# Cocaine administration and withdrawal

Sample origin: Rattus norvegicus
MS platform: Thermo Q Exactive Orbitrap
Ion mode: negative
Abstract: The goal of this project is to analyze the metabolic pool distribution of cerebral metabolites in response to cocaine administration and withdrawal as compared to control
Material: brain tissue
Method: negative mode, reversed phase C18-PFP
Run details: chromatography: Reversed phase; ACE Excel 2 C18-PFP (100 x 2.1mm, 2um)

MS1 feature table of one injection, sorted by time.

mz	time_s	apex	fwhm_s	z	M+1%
777.6	359	1.7e4	4	-	-
727.5	359	1.2e4	3	-	-
441.4	359	1.0e4	2	-	-
825.5	359	1.0e4	3	-	-
143.1	359	9.5e3	5	-	-
475.1	359	9.4e3	2	-	-
550.6	359	9.1e3	4	-	-
535.6	359	9.1e3	8	-	-
689.4	359	8.8e3	8	-	-
374.4	359	8.3e3	3	-	-
308.3	359	7.7e3	4	-	-
813.5	359	6.8e3	4	-	-
451.5	359	6.7e3	4	-	-
768.6	359	6.6e3	6	-	-
981.0	359	6.0e3	8	-	-
91.0	359	3.1e4	5	-	-
408.3	359	2.7e4	1	-	-
375.4	359	2.2e4	3	-	-
719.6	359	2.1e4	4	-	-
921.8	359	2.0e4	7	-	-
418.4	359	2.0e4	4	-	-
771.6	359	1.8e4	6	-	-
407.5	359	1.6e4	2	-	-
273.2	359	1.5e4	2	1	31
754.8	359	1.3e4	2	-	-
638.0	359	1.3e4	2	-	-
709.1	359	1.3e4	4	-	-
389.2	359	1.0e4	5	-	-
199.2	359	1.0e4	14	-	-
113.0	359	1.0e4	11	-	-
335.2	359	9.8e3	3	-	-
381.4	359	9.7e3	2	-	-
619.0	359	9.6e3	7	-	-
941.3	359	9.4e3	4	-	-
429.2	359	9.1e3	6	-	-
671.2	359	8.6e3	11	-	-
963.7	359	7.7e3	3	-	-
235.2	359	6.9e3	3	-	-
206.9	359	6.7e3	2	-	-
984.7	359	6.3e3	2	-	-
